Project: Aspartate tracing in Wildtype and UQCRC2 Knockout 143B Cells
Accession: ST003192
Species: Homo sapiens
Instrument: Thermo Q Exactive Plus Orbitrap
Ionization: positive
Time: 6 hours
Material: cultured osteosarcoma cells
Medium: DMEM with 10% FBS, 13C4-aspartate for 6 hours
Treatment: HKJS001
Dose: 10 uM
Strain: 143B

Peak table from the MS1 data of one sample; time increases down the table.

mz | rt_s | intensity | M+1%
335.094 | 487 | 2.1e5 | -
122.070 | 487 | 2.1e5 | -
251.016 | 487 | 1.8e5 | -
120.070 | 487 | 1.8e5 | -
121.063 | 487 | 1.1e5 | -
446.158 | 487 | 1.0e5 | -
164.092 | 487 | 6.5e4 | -
713.065 | 488 | 1.8e5 | -
444.055 | 488 | 1.6e5 | -
316.055 | 488 | 1.5e5 | -
158.081 | 488 | 9.4e4 | -
213.958 | 488 | 8.9e4 | -
715.062 | 490 | 2.0e5 | -
114.055 | 490 | 1.7e5 | -
330.139 | 490 | 1.4e5 | -
149.096 | 490 | 9.8e4 | -
448.049 | 490 | 9.5e4 | -
163.075 | 490 | 8.0e4 | -
115.050 | 490 | 5.8e4 | -
284.079 | 491 | 1.9e5 | -
101.108 | 491 | 1.6e5 | -
73.790 | 491 | 1.5e5 | -
291.118 | 491 | 1.1e5 | -
139.050 | 491 | 9.1e4 | -
97.029 | 491 | 7.3e4 | -
87.092 | 491 | 6.3e4 | -
235.634 | 491 | 6.3e4 | -
192.039 | 493 | 1.4e5 | -
237.163 | 493 | 1.3e5 | -
194.077 | 493 | 1.1e5 | -
365.206 | 493 | 8.7e4 | -
183.101 | 493 | 8.3e4 | -
190.107 | 493 | 8.1e4 | -
277.200 | 493 | 7.3e4 | -
702.071 | 493 | 7.2e4 | -
136.062 | 494 | 2.4e5 | -
212.085 | 494 | 2.2e5 | -
73.790 | 494 | 1.7e5 | -
280.162 | 494 | 1.2e5 | -
253.216 | 494 | 1.0e5 | -
241.155 | 494 | 8.9e4 | -
125.107 | 494 | 8.3e4 | -
256.263 | 494 | 6.6e4 | -
212.105 | 496 | 1.7e5 | -
524.057 | 496 | 1.4e5 | -
240.143 | 496 | 9.4e4 | -
193.133 | 496 | 8.7e4 | -
186.106 | 496 | 7.9e4 | -
172.096 | 496 | 7.8e4 | -
152.070 | 496 | 7.7e4 | -
150.091 | 496 | 7.0e4 | -
124.076 | 496 | 6.9e4 | -
143.003 | 496 | 6.7e4 | -
124.059 | 497 | 2.6e5 | -
381.145 | 497 | 1.8e5 | -
186.124 | 497 | 8.2e4 | -
166.086 | 497 | 6.8e4 | -
191.040 | 499 | 2.3e5 | -
337.096 | 499 | 1.9e5 | -
130.097 | 499 | 1.2e5 | -
271.143 | 499 | 1.1e5 | -
832.155 | 499 | 7.1e4 | -
225.053 | 500 | 2.3e5 | -
358.065 | 500 | 1.0e5 | -
187.096 | 500 | 1.0e5 | -
124.041 | 500 | 8.3e4 | -
193.122 | 500 | 8.1e4 | -
178.059 | 500 | 7.4e4 | -
208.133 | 500 | 7.0e4 | -
140.107 | 500 | 6.1e4 | -
461.183 | 501 | 2.4e5 | -
147.062 | 501 | 2.1e5 | -
371.046 | 501 | 1.0e5 | -
177.112 | 501 | 8.2e4 | -
107.061 | 503 | 2.0e5 | -
495.134 | 503 | 1.7e5 | -
136.112 | 503 | 1.0e5 | -
350.062 | 503 | 6.1e4 | -
210.072 | 504 | 2.2e5 | -
272.171 | 504 | 1.3e5 | -
168.102 | 504 | 1.1e5 | -
156.138 | 504 | 8.1e4 | -
103.059 | 504 | 7.1e4 | -
440.129 | 506 | 2.1e5 | -
146.092 | 506 | 1.7e5 | -
169.986 | 506 | 1.1e5 | -
283.175 | 506 | 9.7e4 | -
244.022 | 506 | 8.9e4 | -
85.052 | 506 | 8.4e4 | -
92.017 | 506 | 7.9e4 | -
164.067 | 506 | 6.4e4 | -
85.042 | 507 | 2.1e5 | -
328.010 | 507 | 1.6e5 | -
97.065 | 507 | 1.1e5 | -
105.070 | 507 | 9.0e4 | -
157.074 | 507 | 8.8e4 | -
294.060 | 509 | 2.0e5 | -
166.086 | 509 | 1.4e5 | -
314.268 | 509 | 8.0e4 | -
184.169 | 509 | 7.9e4 | -
